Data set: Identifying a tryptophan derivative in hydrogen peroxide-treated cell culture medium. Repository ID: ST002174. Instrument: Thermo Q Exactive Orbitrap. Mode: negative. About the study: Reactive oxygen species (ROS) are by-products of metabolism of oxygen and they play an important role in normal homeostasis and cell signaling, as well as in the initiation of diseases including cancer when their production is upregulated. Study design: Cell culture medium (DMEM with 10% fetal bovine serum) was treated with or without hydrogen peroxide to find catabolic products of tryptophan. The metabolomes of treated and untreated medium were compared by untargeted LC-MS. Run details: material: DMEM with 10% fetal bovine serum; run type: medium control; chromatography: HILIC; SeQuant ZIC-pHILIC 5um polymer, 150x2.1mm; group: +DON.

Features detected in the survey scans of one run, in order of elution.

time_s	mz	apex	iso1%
611	262.7840	4.4e4	-
611	334.9131	4.4e4	-
611	412.0726	4.4e4	-
611	202.8277	4.0e4	-
611	264.7810	3.1e4	-
611	440.8726	3.0e4	-
611	136.8765	3.0e4	-
611	191.0667	3.0e4	-
611	174.9461	2.7e4	-
611	193.0128	2.3e4	-
611	389.8898	2.2e4	-
611	132.0291	2.2e4	-
611	260.7868	2.0e4	-
612	311.9121	1.6e5	-
612	108.9008	5.8e4	-
612	110.8979	4.5e4	-
612	260.9178	3.9e4	-
612	138.8744	2.6e4	-
612	207.0677	2.5e4	-
612	379.9092	2.1e4	-
612	96.9169	1.7e4	-
612	247.0604	1.7e4	-
614	148.8628	8.7e4	-
614	257.9246	7.4e4	-
614	275.9352	5.3e4	-
614	112.9220	5.1e4	-
614	200.9309	4.8e4	-
614	277.9314	4.2e4	-
614	198.9338	4.1e4	-
614	315.9050	3.9e4	-
614	380.9057	3.8e4	-
614	434.8929	3.5e4	44
614	110.9334	2.9e4	-
614	132.9452	2.7e4	-
614	356.9156	2.6e4	-
614	95.0313	2.0e4	-
614	433.8968	1.9e4	-
615	253.9415	3.4e4	-
615	316.9021	2.7e4	-
615	202.9279	2.4e4	-
616	236.9277	2.5e4	-
616	92.9430	2.1e4	-
618	278.9284	2.7e4	-
618	200.9505	2.0e4	-
619	254.9384	9.3e4	-
619	197.9573	8.5e4	-
619	234.9308	6.9e4	-
619	248.0541	6.9e4	-
619	346.8913	6.0e4	19
619	251.9451	5.3e4	-
621	199.9533	3.3e4	-
621	246.9779	1.8e4	-
622	92.9589	4.6e4	-
622	329.4830	3.9e4	-
624	178.9488	2.6e4	-
624	176.9517	2.4e4	-
624	95.0316	1.9e4	-
624	233.9343	1.8e4	-
626	144.9689	1.8e5	-
626	126.9025	1.2e5	-
626	123.9482	1.1e5	-
626	98.9833	1.1e5	-
626	125.9453	1.0e5	-
626	106.9216	7.0e4	-
626	110.9249	6.9e4	-
626	108.9187	6.7e4	-
626	100.9699	6.1e4	-
626	199.9696	5.8e4	-
626	464.9869	4.6e4	-
626	356.9830	4.0e4	-
626	127.9423	3.9e4	-
626	305.9768	3.7e4	-
626	409.9865	3.6e4	-
626	330.4815	3.4e4	-
626	299.0249	3.4e4	-
626	95.9847	3.1e4	-
626	328.4842	2.8e4	-
626	466.9841	2.6e4	-
626	110.9157	2.6e4	-
626	458.9958	2.2e4	-
626	180.9459	2.0e4	-
626	80.9737	1.7e4	-
627	248.9791	1.6e5	-
627	128.8995	1.0e5	-
627	301.9826	1.0e5	-
627	250.9762	7.8e4	-
627	303.9797	7.8e4	-
627	462.9901	7.3e4	-
627	246.9821	6.9e4	-
627	299.9855	5.2e4	-
627	91.9656	4.1e4	-
627	354.9859	3.6e4	-
627	407.9896	3.5e4	-
627	252.9734	3.2e4	-
627	243.0272	2.6e4	-
627	411.9833	2.2e4	-
627	515.9933	2.0e4	-
627	898.7145	1.9e4	-
627	146.9660	1.7e4	-
629	98.9478	1.2e5	-
629	361.0075	9.6e4	-
629	318.0101	8.3e4	-
629	116.0342	6.7e4	-
629	460.9930	4.7e4	-
629	282.0335	4.5e4	-
629	241.0289	3.9e4	-
629	196.0643	3.6e4	-
629	360.0111	3.6e4	-
629	214.0484	3.4e4	-
629	140.0011	3.1e4	-
629	127.0138	2.6e4	-
629	131.0703	2.4e4	-
629	396.9838	2.3e4	-
629	358.9800	2.2e4	-
629	110.9843	2.1e4	-
629	156.0656	1.9e4	-
629	195.0009	1.7e4	-
629	401.9729	1.7e4	-
629	83.0250	1.7e4	-
630	215.0910	1.6e5	-
630	282.0653	1.5e5	9
630	87.0077	1.4e5	-
630	350.0310	1.4e5	11
630	156.0424	1.0e5	-
630	291.9811	7.6e4	-
630	142.0499	5.2e4	-
630	325.1262	5.1e4	-
630	158.0394	3.6e4	-
630	350.1052	3.3e4	-
630	320.0387	3.2e4	-
630	144.0656	2.9e4	-
630	343.0915	2.9e4	-
630	823.9392	2.7e4	-
630	905.0616	2.4e4	-
630	277.0508	2.0e4	-
630	279.3439	1.9e4	-
630	228.0639	1.7e4	-
630	88.3866	1.7e4	-
630	115.4434	1.7e4	-
632	307.1148	1.4e5	-
632	165.0396	1.3e5	-
632	68.9946	1.1e5	-
632	318.0420	1.0e5	-
632	176.8253	1.0e5	-
632	108.9363	9.4e4	-
632	78.9579	9.0e4	-
632	286.0724	8.8e4	-
632	348.1083	7.6e4	-
632	275.0540	6.9e4	-
632	215.2040	6.7e4	-
632	322.0490	6.2e4	-
632	308.1119	5.8e4	-
632	168.0423	5.6e4	-
632	162.8382	5.6e4	-
632	192.0885	4.8e4	-
632	609.1320	4.4e4	-
632	96.9169	4.1e4	-
632	159.0652	4.1e4	-
632	607.1350	3.8e4	-
632	174.9852	3.7e4	-
632	461.7727	3.1e4	-
632	347.0751	2.9e4	-
632	293.9776	2.6e4	-
632	905.0747	2.5e4	-
632	158.0813	2.3e4	-
632	353.5479	2.2e4	-
632	114.7524	2.2e4	-
632	311.1283	2.2e4	-
632	294.1595	2.1e4	-
632	628.5196	2.1e4	-
632	186.9996	2.0e4	-
632	138.0186	1.9e4	-
632	354.0252	1.9e4	-
632	226.2689	1.9e4	-
634	174.8264	1.7e5	-
634	217.0865	1.1e5	-
634	258.9822	9.9e4	-
634	74.9608	9.2e4	-
634	145.0496	8.7e4	-
634	472.1363	8.7e4	-
634	292.1616	7.3e4	-
634	80.9157	6.3e4	-
634	160.8411	6.3e4	-
634	317.9914	5.6e4	-
634	137.0234	5.5e4	-
634	317.1118	4.5e4	-
634	396.0465	4.1e4	-
634	154.8681	3.9e4	-
634	127.0390	3.7e4	-
634	94.7787	3.6e4	-
634	218.0397	3.4e4	-
634	94.2010	3.4e4	-
634	383.1002	3.3e4	-
634	229.0250	3.3e4	-
634	806.2806	2.9e4	-
634	204.0294	2.8e4	-
634	242.1472	2.8e4	-
634	474.1330	2.7e4	-
634	233.0429	2.5e4	-
634	190.0138	2.5e4	-
634	170.0450	2.5e4	-
634	898.7345	2.3e4	-
634	189.0764	2.0e4	-
634	231.0981	2.0e4	-
634	154.0864	1.9e4	-
634	254.9804	1.9e4	-
635	95.9792	1.8e5	-
635	134.8650	1.8e5	-
635	214.9767	1.4e5	21
635	260.9802	1.3e5	-
635	103.9978	8.0e4	-
635	136.8906	8.0e4	-
635	143.0704	7.6e4	-
635	228.9647	6.8e4	-
635	167.8359	6.7e4	-
635	194.0451	6.2e4	-
635	136.8608	5.0e4	-
635	157.0861	4.7e4	-
635	157.0496	4.4e4	-
635	155.0704	3.7e4	-
635	395.0965	3.2e4	-
635	300.0857	3.2e4	-
635	201.8013	2.4e4	-
635	88.0029	2.2e4	-
635	113.0597	2.0e4	-
637	124.9998	1.8e5	-
637	241.0717	1.8e5	-
637	136.8621	1.6e5	-
637	78.9579	1.5e5	-
637	152.9948	1.5e5	-
637	197.8072	1.5e5	-
637	181.0263	1.5e5	-
637	195.8102	1.2e5	-
637	428.1095	8.5e4	-
637	199.8043	8.1e4	-
637	167.0106	6.7e4	-
637	575.2001	6.4e4	-
637	513.1990	6.2e4	-
637	302.1010	6.1e4	-
637	86.0237	4.3e4	-
637	102.0185	3.9e4	-
637	138.8591	3.2e4	-
637	117.0546	3.0e4	-
637	155.0076	2.5e4	-
637	72.0079	2.5e4	-
637	173.0811	2.4e4	-
637	237.0016	2.3e4	-
637	376.1380	2.2e4	-
637	114.0549	2.1e4	-
637	352.0837	2.0e4	-
637	130.0580	1.9e4	-
637	203.0554	1.9e4	-
637	185.1175	1.8e4	-
637	284.2675	1.7e4	-
639	436.1592	1.7e5	22
639	328.1167	7.6e4	-
639	118.0730	5.9e4	-
639	175.0603	5.4e4	-
639	306.1003	5.2e4	-
639	78.9178	4.8e4	-
639	118.0262	4.0e4	-
639	282.0919	3.7e4	-
639	151.0156	3.1e4	-
639	360.0697	3.0e4	-
639	185.1539	2.1e4	-
639	402.0788	2.0e4	-
641	74.0236	1.7e5	-
641	192.9876	1.3e5	-
641	253.9146	1.1e5	-
641	125.8981	9.8e4	-
641	375.1541	8.5e4	-
641	316.1165	6.5e4	-
641	662.1038	6.5e4	21
641	130.0499	5.5e4	-
641	255.9119	4.7e4	-
641	340.0778	4.7e4	-
641	122.0569	3.9e4	-
641	176.0087	3.6e4	-
641	174.0077	3.6e4	-
641	158.0299	3.6e4	-
641	257.9104	2.8e4	-
641	164.0708	2.6e4	-
641	540.0548	2.6e4	-
641	77.0273	2.5e4	-
641	207.0034	2.2e4	-
641	202.0327	1.7e4	-
642	125.8992	1.6e5	-
642	251.9176	9.0e4	-
642	127.8963	5.5e4	-
642	387.1654	5.3e4	-
642	118.0271	4.9e4	-
642	158.0425	3.8e4	-
642	259.0910	3.1e4	-
642	122.0236	3.0e4	-
642	258.9251	3.0e4	-
642	199.1697	2.9e4	-
642	200.0534	2.7e4	-
642	256.9280	2.7e4	-
642	302.1216	1.9e4	-
642	122.9924	1.9e4	-
642	91.0055	1.8e4	-
644	131.0451	2.3e4	-
644	271.1024	1.8e4	-
644	297.0266	1.8e4	-
645	292.0163	7.3e4	-
645	91.0389	7.2e4	-
645	310.1256	6.0e4	-
645	152.0431	2.4e4	-
645	212.0648	2.1e4	-
645	118.9171	1.8e4	-
645	168.0491	1.7e4	-
647	80.9641	1.4e5	-
647	91.0290	1.1e5	-
647	164.9810	6.3e4	-
647	171.0663	4.9e4	-
649	376.1017	9.4e4	17
649	154.9464	8.5e4	-
649	232.9244	4.4e4	-
649	121.0042	3.0e4	-
649	187.0614	2.6e4	-
649	130.6218	2.1e4	-
649	328.0276	2.0e4	-
649	67.9902	1.8e4	-
650	94.9624	5.5e4	-
650	286.9119	4.7e4	-
650	194.9392	3.9e4	-
650	137.0346	3.6e4	-
652	176.0434	7.7e4	-
652	116.9275	7.5e4	-
652	241.0116	7.5e4	-
652	194.9052	3.9e4	-
652	337.0390	3.0e4	-
652	163.1099	2.6e4	-
652	118.0792	2.1e4	-
652	154.0959	2.1e4	-
652	340.1249	2.1e4	-
652	217.0026	2.0e4	-
653	185.0546	8.9e4	-
653	236.0773	8.5e4	-
653	141.9794	3.5e4	-
653	147.0291	2.8e4	-
653	272.1109	2.5e4	-
653	463.0940	2.4e4	-
653	245.0276	2.3e4	-
653	268.1038	2.2e4	-
654	162.0692	1.2e5	-
654	270.0953	7.6e4	-
654	73.0283	6.6e4	-
654	100.0556	2.8e4	-
654	93.0447	2.6e4	-
654	295.0071	2.2e4	-
654	110.0713	2.1e4	-
654	298.9897	2.1e4	-
656	381.1018	9.4e4	-
656	162.0755	5.9e4	-
656	84.9501	2.9e4	-
656	261.0591	2.5e4	-
656	118.9652	2.3e4	-
656	155.0583	2.2e4	-
656	277.0329	2.2e4	-
656	89.0081	2.0e4	-
656	179.0117	1.9e4	-
656	97.0284	1.7e4	-
656	98.9927	1.7e4	-
657	131.0339	1.8e5	6
657	85.0284	1.3e5	-
657	153.0160	1.3e5	-
657	141.0034	1.2e5	16
657	82.9530	9.4e4	-
657	293.0103	6.6e4	-
657	156.9810	5.5e4	-
657	239.0226	3.2e4	-
657	321.0803	3.2e4	-
657	205.0520	3.2e4	-
657	320.0292	2.8e4	-
657	148.9902	2.6e4	-
657	99.0440	2.5e4	-
657	203.0167	1.7e4	-
658	149.0445	7.4e4	-
658	159.0668	6.7e4	-
658	201.0374	5.9e4	-
658	147.0666	4.8e4	-
658	546.1737	1.9e4	-
658	210.0779	1.9e4	-
660	92.0243	1.7e5	-
660	136.0506	1.2e5	-
660	95.9750	1.0e5	-
660	148.0507	9.9e4	-
660	81.0447	9.5e4	-
660	82.0400	9.2e4	-
660	120.0556	9.2e4	-
660	547.1698	8.5e4	21
660	150.0666	8.5e4	-
660	110.0349	8.0e4	-
660	123.0553	7.7e4	-
660	108.0192	7.5e4	-
660	124.0506	7.1e4	-
660	157.0512	6.8e4	-
660	68.0130	6.1e4	-
660	193.0725	5.3e4	-
